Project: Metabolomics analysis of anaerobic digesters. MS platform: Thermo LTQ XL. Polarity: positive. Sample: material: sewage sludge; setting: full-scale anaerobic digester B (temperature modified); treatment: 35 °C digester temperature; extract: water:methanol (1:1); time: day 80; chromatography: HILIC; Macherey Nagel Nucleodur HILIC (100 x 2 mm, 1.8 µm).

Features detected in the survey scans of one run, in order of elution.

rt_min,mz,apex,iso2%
2.46,285.031,9.0e3,-
2.47,338.050,7.2e4,-
2.47,340.047,5.6e4,-
2.47,378.321,1.6e4,-
2.47,246.242,9.3e3,-
2.47,391.283,8.1e3,-
2.47,503.376,8.1e3,-
2.49,181.037,3.0e4,-
2.49,342.044,2.2e4,-
2.49,81.987,9.1e3,-
2.50,88.063,1.1e4,-
2.50,272.170,1.1e4,-
2.50,424.362,1.0e4,-
2.52,101.071,1.4e4,-
2.52,468.388,1.1e4,-
2.53,259.115,1.9e4,-
2.55,526.430,1.2e4,-
2.56,136.061,5.9e4,-
2.58,59.060,2.5e5,-
2.58,60.044,2.0e5,-
2.58,83.060,3.2e4,-
2.58,408.368,7.9e3,-
2.58,82.052,7.5e3,-
2.62,227.175,3.0e4,-
2.62,305.156,1.9e4,-
2.64,731.999,7.6e3,-
2.65,60.044,2.1e5,-
2.65,64.015,1.6e5,-
2.65,136.061,8.2e4,-
2.65,123.091,1.7e4,-
2.67,137.045,2.3e5,-
2.67,95.024,8.7e3,-
2.71,88.075,1.6e5,-
2.73,136.061,1.7e5,-
2.73,287.116,3.1e4,-
2.74,79.989,2.5e5,-
2.74,133.027,9.0e3,-
2.76,267.046,1.0e4,-
2.76,252.096,9.5e3,-
2.78,287.116,2.7e4,-
2.78,214.016,1.6e4,-
2.79,60.044,2.5e5,-
2.79,128.070,3.3e4,-
2.81,145.097,1.5e5,-
2.82,136.061,2.4e5,-
2.82,283.174,3.8e4,-
2.84,287.116,3.5e4,-
2.84,268.098,1.2e4,-
2.84,80.947,1.1e4,-
2.84,96.921,8.2e3,-
2.87,60.044,2.8e5,-
2.87,397.294,8.1e3,-
2.88,83.060,2.4e4,-
2.90,136.061,2.7e5,-
2.90,252.102,1.5e4,-
2.90,81.987,1.4e4,-
2.91,88.075,2.1e5,-
2.91,64.015,2.0e5,-
2.91,300.201,9.7e4,-
2.93,287.116,4.0e4,-
2.95,269.100,1.5e4,-
2.96,252.113,1.8e4,-
2.96,286.118,1.6e4,-
2.98,253.106,1.9e4,-
2.98,252.115,1.5e4,-
2.98,252.103,1.5e4,-
2.98,268.111,1.1e4,-
2.98,130.086,1.0e4,-
2.99,377.144,7.9e3,-
3.01,59.060,1.8e5,-
3.01,148.096,7.2e4,-
3.01,301.204,1.4e4,-
3.02,79.989,3.5e5,-
3.02,88.075,2.4e5,-
3.02,142.016,4.5e4,-
3.05,79.989,4.2e5,-
3.05,64.015,2.7e5,-
3.05,59.060,1.8e5,-
3.05,269.100,1.4e4,-
3.07,553.209,7.6e3,-
3.09,101.071,3.1e4,-
3.10,88.075,2.5e5,-
3.12,96.921,1.2e4,-
3.15,60.044,2.9e5,-
3.15,59.060,1.7e5,-
3.15,199.038,1.0e4,-
3.15,157.993,8.6e3,-
3.21,59.060,1.7e5,-
3.21,321.131,1.0e4,-
3.22,175.001,1.0e4,-
3.22,397.295,9.7e3,-
3.22,112.895,9.6e3,-
3.22,139.050,7.8e3,-
3.24,268.098,1.2e4,-
3.27,69.044,1.7e5,-
3.27,118.086,9.8e3,-
3.29,287.116,5.3e4,-
3.33,60.044,2.9e5,-
3.33,159.043,8.6e4,-
3.35,64.015,2.8e5,-
